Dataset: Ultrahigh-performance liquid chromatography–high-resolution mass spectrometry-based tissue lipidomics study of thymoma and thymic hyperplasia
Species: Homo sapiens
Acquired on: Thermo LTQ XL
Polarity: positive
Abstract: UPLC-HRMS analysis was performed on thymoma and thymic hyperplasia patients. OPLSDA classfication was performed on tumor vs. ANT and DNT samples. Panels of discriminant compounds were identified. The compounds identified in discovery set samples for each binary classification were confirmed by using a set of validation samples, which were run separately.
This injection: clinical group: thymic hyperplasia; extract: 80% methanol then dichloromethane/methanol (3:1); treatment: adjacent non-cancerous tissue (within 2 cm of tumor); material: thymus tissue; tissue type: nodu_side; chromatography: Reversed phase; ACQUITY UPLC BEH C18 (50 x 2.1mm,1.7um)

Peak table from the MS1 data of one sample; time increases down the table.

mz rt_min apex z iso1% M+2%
822.540 6.73 1.1e4 - - -
200.184 6.73 9.3e3 - - -
198.312 6.75 4.8e4 - - -
784.652 6.75 4.4e4 1 43 -
784.691 6.75 2.5e4 - - -
703.551 6.75 1.6e4 - - -
782.676 6.75 1.5e4 - - -
784.455 6.75 1.5e4 - - -
785.548 6.76 3.9e4 1 34 -
200.173 6.76 2.2e4 - - -
784.481 6.76 2.2e4 - - -
690.508 6.76 2.0e4 - - -
785.532 6.76 1.8e4 - - -
785.507 6.76 1.5e4 - - -
192.856 6.76 1.3e4 - - -
854.573 6.78 1.0e5 1 43 -
783.552 6.78 4.4e4 - - -
783.606 6.78 4.2e4 - - -
808.612 6.79 4.4e4 1 45 -
736.585 6.79 1.5e4 - - -
784.541 6.80 6.2e4 - - -
705.617 6.80 3.7e4 1 36 -
809.557 6.80 1.8e4 - - -
338.332 6.80 1.4e4 - - -
782.458 6.80 1.4e4 - - -
214.090 6.80 1.0e4 - - -
691.511 6.80 8.9e3 - - -
758.405 6.82 1.4e4 - - -
706.567 6.82 1.3e4 - - -
884.614 6.82 1.2e4 - - -
782.478 6.82 1.2e4 - - -
782.646 6.83 2.3e4 - - -
908.601 6.83 2.0e4 - - -
599.475 6.83 1.4e4 - - -
904.638 6.85 4.0e4 - - -
794.594 6.85 3.0e4 - - -
758.483 6.85 2.9e4 - - -
904.535 6.85 2.1e4 1 85 -
785.536 6.85 1.7e4 - - -
784.712 6.85 1.7e4 - - -
226.151 6.85 1.3e4 - - -
930.623 6.86 1.8e4 - - -
925.506 6.86 1.0e4 - - -
632.524 6.88 7.3e4 1 36 -
627.534 6.88 5.7e4 1 44 -
100.735 6.88 4.4e4 - - -
705.631 6.88 3.0e4 - - -
769.546 6.88 2.5e4 - - -
932.622 6.88 2.1e4 - - -
957.526 6.88 1.9e4 - - -
910.628 6.88 9.5e3 - - -
903.578 6.88 9.3e3 - - -
732.591 6.88 9.1e3 - - -
864.640 6.89 1.5e4 1 56 -
904.655 6.91 2.0e4 1 51 -
904.520 6.91 1.9e4 - - -
705.542 6.91 1.4e4 - - -
625.490 6.91 1.2e4 - - -
930.604 6.92 1.0e5 1 54 -
758.640 6.92 6.3e4 - - -
690.543 6.92 5.9e4 1 44 -
200.178 6.92 3.3e4 - - -
909.545 6.92 2.1e4 - - -
705.622 6.92 2.0e4 - - -
808.543 6.92 2.0e4 - - -
800.702 6.92 1.8e4 - - -
759.482 6.92 1.8e4 - - -
904.513 6.92 1.6e4 - - -
384.335 6.92 1.1e4 - - -
933.626 6.92 1.1e4 - - -
782.632 6.92 1.0e4 - - -
904.464 6.92 9.8e3 - - -
796.583 6.94 9.0e4 - - -
887.564 6.94 6.7e4 1 52 25
904.627 6.94 5.5e4 - - -
703.556 6.94 1.5e4 - - -
758.805 6.94 9.9e3 - - -
759.539 6.95 7.2e4 - - -
524.503 6.95 4.5e4 1 31 -
904.558 6.95 4.4e4 1 55 -
759.512 6.95 2.5e4 - - -
904.668 6.95 1.6e4 - - -
732.527 6.95 1.4e4 - - -
384.337 6.95 1.0e4 - - -
759.705 6.97 1.5e4 - - -
810.631 6.97 1.5e4 - - -
228.196 6.97 1.5e4 - - -
932.607 6.97 1.4e4 - - -
759.452 6.97 1.3e4 - - -
958.531 6.97 1.3e4 - - -
816.587 6.97 1.2e4 - - -
758.811 6.97 1.1e4 - - -
758.665 6.98 2.5e4 - - -
758.773 6.98 1.2e4 - - -
759.727 6.98 9.3e3 - - -
198.311 7.00 5.0e4 - - -
758.488 7.00 3.9e4 - - -
114.066 7.00 1.4e4 - - -
536.504 7.00 1.2e4 - - -
758.848 7.00 1.0e4 - - -
904.524 7.01 1.1e4 - - -
198.230 7.01 1.0e4 - - -
758.854 7.01 9.7e3 - - -
699.515 7.01 9.5e3 - - -
766.518 7.03 2.5e4 - - -
784.674 7.03 1.8e4 - - -
874.537 7.03 1.5e4 - - -
759.667 7.03 1.2e4 - - -
834.622 7.04 2.9e4 - - -
904.547 7.04 1.6e4 - - -
241.557 7.06 9.3e3 - - -
966.218 7.07 1.4e4 - - -
627.486 7.07 1.1e4 - - -
784.647 7.09 6.0e4 1 55 -
787.610 7.09 2.9e4 - - -
748.565 7.09 1.7e4 - - -
785.671 7.09 1.6e4 - - -
748.555 7.09 1.5e4 - - -
704.595 7.09 1.4e4 - - -
784.301 7.09 1.3e4 - - -
191.646 7.09 9.9e3 - - -
196.400 7.10 1.7e4 - - -
766.475 7.10 9.9e3 - - -
198.308 7.12 4.4e4 - - -
196.149 7.12 3.9e4 - - -
200.182 7.12 3.4e4 - - -
429.430 7.12 2.2e4 - - -
766.622 7.12 2.0e4 - - -
785.684 7.12 1.9e4 - - -
784.348 7.12 1.7e4 3 224 -
784.387 7.12 1.5e4 3 170 -
719.532 7.12 1.4e4 - - -
785.459 7.12 1.3e4 - - -
785.742 7.12 1.2e4 - - -
198.392 7.12 1.0e4 - - -
785.565 7.13 8.9e4 - - -
793.608 7.13 2.9e4 - - -
768.556 7.13 2.7e4 - - -
822.538 7.13 1.9e4 - - -
273.494 7.13 1.7e4 - - -
800.715 7.13 1.6e4 - - -
784.830 7.13 1.2e4 - - -
786.536 7.13 1.1e4 - - -
627.463 7.13 1.1e4 - - -
338.328 7.13 1.0e4 - - -
784.668 7.15 3.3e4 - - -
785.444 7.15 1.3e4 - - -
900.554 7.15 9.7e3 - - -
784.656 7.16 6.0e4 1 49 -
784.715 7.16 2.4e4 1 42 -
784.790 7.16 1.9e4 - - -
785.690 7.16 1.7e4 - - -
784.519 7.17 7.0e4 1 48 -
784.758 7.17 2.3e4 - - -
784.466 7.17 2.3e4 - - -
759.642 7.17 1.5e4 - - -
966.196 7.17 1.4e4 - - -
810.533 7.17 1.3e4 - - -
810.678 7.17 1.3e4 - - -
315.496 7.17 9.3e3 - - -
784.725 7.19 2.0e4 - - -
618.367 7.19 1.3e4 - - -
833.585 7.19 1.3e4 - - -
785.704 7.19 1.0e4 - - -
198.307 7.20 4.0e4 - - -
200.180 7.20 2.7e4 - - -
784.443 7.20 2.2e4 - - -
429.420 7.20 1.8e4 - - -
778.539 7.20 1.4e4 - - -
816.573 7.20 1.3e4 - - -
819.570 7.20 1.2e4 - - -
834.527 7.20 1.1e4 - - -
784.805 7.20 1.0e4 - - -
840.563 7.22 4.5e4 1 22 -
810.637 7.22 4.4e4 1 47 -
810.554 7.22 2.7e4 1 55 -
810.546 7.22 2.2e4 - - -
782.604 7.22 1.7e4 - - -
810.657 7.22 1.7e4 - - -
810.515 7.22 1.0e4 - - -
692.559 7.23 9.5e4 1 34 8
758.546 7.23 6.6e4 1 67 -
810.628 7.23 5.0e4 1 44 -
832.582 7.23 2.8e4 - - -
785.508 7.23 1.5e4 - - -
804.549 7.23 9.6e3 - - -
784.441 7.25 1.0e4 - - -
815.550 7.26 1.9e4 - - -
810.642 7.26 1.9e4 - - -
800.723 7.26 1.2e4 - - -
198.308 7.28 3.1e4 - - -
810.669 7.28 1.7e4 1 48 -
907.612 7.28 1.2e4 - - -
113.107 7.28 1.1e4 - - -
858.599 7.28 1.0e4 - - -
784.555 7.29 9.6e4 1 52 -
810.570 7.29 5.0e4 - - -
758.517 7.29 2.3e4 - - -
384.337 7.29 1.5e4 - - -
808.621 7.29 1.3e4 - - -
790.533 7.29 1.0e4 - - -
122.125 7.29 9.1e3 - - -
171.149 7.31 4.5e4 - - -
625.496 7.31 9.1e3 - - -
614.175 7.32 3.3e4 - - -
812.625 7.32 2.4e4 - - -
758.505 7.32 1.7e4 1 31 -
184.169 7.32 1.7e4 - - -
785.516 7.32 1.2e4 - - -
767.686 7.32 9.1e3 - - -
536.503 7.32 8.9e3 - - -
250.956 7.34 1.3e4 - - -
789.562 7.34 1.0e4 - - -
800.556 7.35 2.6e4 1 48 -
422.302 7.35 1.7e4 - - -
759.614 7.35 1.5e4 - - -
782.538 7.35 1.3e4 - - -
601.487 7.35 1.3e4 - - -
794.570 7.35 1.0e4 - - -
782.608 7.35 9.5e3 - - -
610.161 7.35 9.3e3 - - -
406.328 7.37 2.3e4 - - -
358.367 7.37 1.2e4 - - -
332.331 7.37 9.0e3 - - -
784.683 7.38 1.4e4 - - -
768.681 7.38 1.3e4 - - -
251.144 7.38 1.1e4 - - -
103.122 7.38 9.5e3 - - -
702.588 7.40 3.6e4 - - -
720.573 7.40 1.4e4 - - -
784.697 7.40 1.3e4 - - -
769.551 7.40 1.1e4 - - -
768.488 7.40 9.8e3 - - -
100.512 7.41 6.2e4 - - -
768.628 7.41 3.8e4 - - -
768.670 7.41 1.0e4 - - -
769.525 7.41 9.3e3 - - -
784.642 7.43 2.2e4 - - -
382.331 7.43 1.8e4 - - -
386.353 7.44 2.3e4 - - -
790.569 7.44 2.0e4 1 64 -
818.566 7.44 1.9e4 1 59 -
192.150 7.44 1.1e4 - - -
797.612 7.46 8.4e4 - - -
769.568 7.46 3.2e4 - - -
200.178 7.46 2.4e4 - - -
794.545 7.46 1.9e4 1 70 -
104.070 7.46 1.2e4 - - -
185.646 7.46 1.1e4 - - -
766.517 7.46 9.9e3 - - -
754.538 7.46 9.9e3 - - -
170.066 7.47 2.8e4 - - -
768.500 7.47 9.7e3 - - -
814.560 7.49 2.2e4 - - -
764.557 7.49 1.8e4 1 44 -
103.131 7.49 1.5e4 - - -
758.525 7.49 1.1e4 - - -
785.541 7.49 9.4e3 - - -
742.600 7.50 5.3e4 1 60 36
742.613 7.50 3.3e4 1 36 57
198.314 7.50 3.3e4 - - -
816.585 7.50 2.5e4 1 40 -
822.624 7.50 2.2e4 - - -
122.096 7.50 1.4e4 - - -
769.635 7.50 1.2e4 - - -
784.672 7.50 1.1e4 - - -
708.512 7.50 1.0e4 - - -
794.573 7.52 4.9e4 1 54 -
768.618 7.52 4.3e4 1 49 -
768.545 7.52 3.4e4 - - -
795.634 7.52 2.7e4 - - -
742.643 7.52 2.2e4 - - -
742.513 7.52 2.0e4 - - -
794.676 7.52 1.9e4 - - -
794.537 7.52 1.9e4 1 29 -
768.658 7.52 1.8e4 - - -
758.609 7.52 1.7e4 - - -
429.419 7.52 1.7e4 - - -
794.528 7.52 1.7e4 1 32 -
742.502 7.52 1.6e4 - - -
384.357 7.52 1.2e4 - - -
768.514 7.52 1.1e4 - - -
794.501 7.52 1.1e4 - - -
784.481 7.52 1.1e4 - - -
807.582 7.52 1.0e4 - - -
198.317 7.53 3.1e4 3 36 -
907.596 7.53 2.7e4 - - -
742.522 7.53 1.8e4 - - -
768.686 7.53 1.7e4 - - -
742.636 7.53 1.6e4 - - -
794.657 7.53 1.6e4 - - -
794.711 7.53 1.4e4 - - -
742.661 7.53 1.1e4 - - -
100.512 7.55 8.4e4 - - -
339.345 7.55 1.3e4 - - -
769.537 7.55 1.1e4 - - -
786.614 7.55 1.1e4 - - -
137.045 7.56 9.2e3 - - -
100.623 7.58 3.0e4 - - -
855.577 7.58 1.1e4 - - -
810.626 7.59 6.1e4 - - -
784.563 7.59 4.4e4 - - -
522.523 7.59 2.3e4 1 40 -
905.620 7.59 2.2e4 - - -
800.714 7.59 1.4e4 - - -
759.552 7.59 1.1e4 - - -
904.558 7.59 9.8e3 - - -
747.512 7.61 1.2e4 - - -
745.547 7.61 1.0e4 - - -
198.309 7.62 3.3e4 - - -
810.558 7.62 3.2e4 1 46 -
810.516 7.62 1.7e4 - - -
848.554 7.62 1.3e4 - - -
784.508 7.62 1.1e4 - - -
384.360 7.62 1.0e4 - - -
810.638 7.64 4.4e4 1 53 -
725.562 7.64 3.6e4 - - -
834.639 7.64 1.4e4 - - -
775.594 7.64 1.4e4 - - -
904.629 7.64 1.1e4 - - -
603.503 7.64 9.9e3 - - -
836.634 7.65 3.5e4 - - -
725.499 7.65 2.7e4 - - -
228.196 7.65 1.7e4 - - -
724.626 7.65 1.6e4 - - -
724.449 7.65 1.6e4 - - -
758.611 7.65 1.4e4 - - -
750.510 7.65 1.3e4 - - -
338.332 7.65 9.5e3 - - -
813.608 7.67 9.5e4 1 15 -
200.182 7.67 2.5e4 - - -
810.670 7.67 1.5e4 1 73 -
840.495 7.67 1.4e4 - - -
720.582 7.67 1.4e4 - - -
810.491 7.67 1.3e4 - - -
774.591 7.68 7.9e4 - - -
181.134 7.68 1.9e4 - - -
706.515 7.68 1.7e4 - - -
758.526 7.68 1.1e4 - - -
627.501 7.68 9.5e3 - - -
784.551 7.70 2.8e4 - - -
837.600 7.70 2.2e4 - - -
674.512 7.70 2.2e4 1 49 -
811.555 7.70 1.4e4 - - -
280.264 7.70 9.3e3 - - -
746.509 7.71 3.1e4 - - -
724.460 7.71 2.7e4 - - -
728.539 7.71 2.5e4 - - -
705.576 7.71 1.6e4 - - -
750.594 7.71 1.3e4 - - -
966.167 7.71 1.3e4 - - -
202.653 7.71 1.2e4 - - -
618.348 7.71 1.0e4 - - -
502.292 7.71 1.0e4 - - -
724.505 7.73 8.8e4 1 46 -
724.557 7.73 6.9e4 1 46 -
811.630 7.73 2.7e4 - - -
800.705 7.73 1.7e4 - - -
707.521 7.73 1.6e4 - - -
810.546 7.73 1.6e4 - - -
607.375 7.73 1.3e4 - - -
790.567 7.73 1.3e4 - - -
810.641 7.74 4.6e4 - - -
724.578 7.74 3.1e4 - - -
724.452 7.74 2.1e4 - - -
834.643 7.74 1.9e4 1 54 -
724.421 7.74 1.4e4 - - -
751.582 7.74 1.3e4 - - -
725.474 7.74 1.2e4 - - -
810.704 7.74 1.2e4 - - -
750.485 7.74 1.1e4 - - -
780.589 7.76 4.7e4 - - -
887.563 7.76 1.8e4 1 65 -
800.605 7.76 1.1e4 - - -
704.521 7.76 9.7e3 - - -
930.604 7.77 4.0e4 - - -
810.645 7.77 3.3e4 1 53 -
906.630 7.77 2.9e4 - - -
837.640 7.77 2.6e4 - - -
725.571 7.77 2.0e4 - - -
751.515 7.77 1.6e4 - - -
187.638 7.77 9.4e3 - - -
724.395 7.77 9.1e3 - - -
784.624 7.79 2.2e4 - - -
794.572 7.79 2.1e4 - - -
732.529 7.79 1.1e4 - - -
845.623 7.79 9.5e3 - - -
719.578 7.80 6.0e4 - - -
750.572 7.80 4.2e4 1 53 26
100.736 7.80 3.3e4 - - -
680.453 7.80 2.1e4 - - -
744.617 7.80 2.1e4 - - -
744.563 7.80 1.8e4 - - -
764.572 7.80 1.5e4 1 77 -
332.331 7.80 1.2e4 - - -
659.543 7.80 1.1e4 - - -
582.508 7.82 8.9e4 1 24 -
198.313 7.82 3.7e4 - - -
1000.786 7.82 1.5e4 - - -
750.609 7.82 1.3e4 - - -
